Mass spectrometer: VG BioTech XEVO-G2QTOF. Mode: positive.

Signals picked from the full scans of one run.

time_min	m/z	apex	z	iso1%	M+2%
0.91	455.115	1.1e3	-	-	-
0.92	217.082	9.4e2	-	-	-
0.92	247.058	7.5e2	-	-	-
0.92	160.096	1.6e3	1	20	-
0.92	98.984	8.3e2	-	-	-
0.92	355.089	8.3e2	1	15	-
0.92	307.041	5.6e2	-	-	-
0.93	231.171	1.9e3	1	13	-
0.93	105.054	6.6e2	-	-	-
0.93	136.078	7.4e2	-	-	-
0.93	490.179	1.2e3	-	-	-
0.93	287.093	7.7e2	-	-	-
0.93	225.014	5.9e2	-	-	-
0.93	203.049	5.7e2	-	-	-
0.93	117.054	8.9e2	-	-	-
0.93	723.202	5.9e2	-	-	-
0.93	354.103	5.7e2	-	-	-
0.93	69.034	1.3e3	-	-	-
0.94	261.037	1.8e3	-	-	-
0.94	384.081	6.3e2	-	-	-
0.94	141.017	5.8e2	-	-	-
0.94	193.070	1.7e3	-	-	-
0.94	186.075	1.3e3	-	-	-
0.94	99.044	1.1e3	-	-	-
0.94	285.120	6.7e2	-	-	-
0.94	163.059	1.6e3	-	-	-
0.94	97.028	1.5e3	-	-	-
0.94	153.075	1.3e3	-	-	-
0.94	111.044	1.1e3	-	-	-
0.94	147.065	9.7e2	-	-	-
0.94	168.066	5.8e2	-	-	-
0.94	367.101	5.7e2	-	-	-
0.94	224.113	1.3e3	-	-	-
0.94	157.049	1.0e3	-	-	-
0.94	705.183	6.5e2	-	-	-
0.94	142.121	1.7e3	-	-	-
0.94	157.013	8.5e2	-	-	-
0.95	129.054	1.3e3	-	-	-
0.95	525.166	1.0e3	2	43	-
0.95	289.088	9.8e2	-	-	-
0.95	544.132	7.6e2	-	-	-
0.95	496.201	1.3e3	-	-	-
0.95	139.039	9.5e2	-	-	-
0.95	199.064	8.3e2	-	-	-
0.95	123.064	6.8e2	-	-	-
0.95	166.071	6.8e2	-	-	-
0.95	265.110	6.3e2	-	-	-
0.95	287.073	5.5e2	-	-	-
0.95	109.028	1.0e3	-	-	-
0.95	645.163	9.0e2	-	-	-
0.95	396.035	7.6e2	-	-	-
0.95	101.059	6.2e2	-	-	-
0.95	160.095	6.1e2	-	-	-
0.95	100.039	1.2e3	-	-	-
0.95	174.112	1.2e3	-	-	-
0.95	137.079	8.0e2	-	-	-
0.95	179.049	7.4e2	-	-	-
0.95	247.100	6.2e2	-	-	-
0.95	295.102	6.0e2	-	-	-
0.95	174.078	5.5e2	-	-	-
0.95	144.102	1.7e3	-	-	-
0.95	272.114	1.1e3	-	-	-
0.95	115.038	1.1e3	-	-	-
0.95	343.112	7.2e2	-	-	-
0.95	368.154	7.2e2	-	-	-
0.95	576.097	5.5e2	-	-	-
0.95	82.029	1.7e3	-	-	-
0.95	215.139	7.2e2	-	-	-
0.95	442.153	7.1e2	-	-	-
0.96	343.121	1.1e3	-	-	-
0.96	174.076	7.5e2	-	-	-
0.96	245.083	7.3e2	-	-	-
0.96	333.132	6.8e2	-	-	-
0.96	523.176	6.3e2	-	-	-
0.96	307.081	9.9e2	-	-	-
0.96	523.185	6.6e2	-	-	-
0.96	337.089	1.8e3	-	-	-
0.96	166.076	6.6e2	-	-	-
0.96	382.173	7.8e2	-	-	-
0.96	181.051	6.6e2	-	-	-
0.96	344.132	6.0e2	-	-	-
0.96	442.161	6.0e2	-	-	-
0.96	645.180	5.7e2	1	40	-
0.97	307.094	1.6e3	-	-	-
0.97	241.072	1.0e3	-	-	-
0.97	160.100	7.2e2	-	-	-
0.97	351.060	1.6e3	-	-	-
0.97	352.151	5.9e2	-	-	-
0.97	460.203	1.0e3	-	-	-
0.97	805.176	6.9e2	-	-	-
0.98	241.154	1.4e3	-	-	-
0.98	233.058	9.4e2	-	-	-
0.98	354.109	7.0e2	-	-	-
0.98	738.149	5.8e2	-	-	-
0.98	232.155	8.9e2	-	-	-
0.98	307.076	7.7e2	-	-	-
0.98	352.141	7.5e2	-	-	-
0.98	289.094	6.8e2	-	-	-
0.98	346.051	5.7e2	-	-	-
0.98	82.030	9.0e2	-	-	-
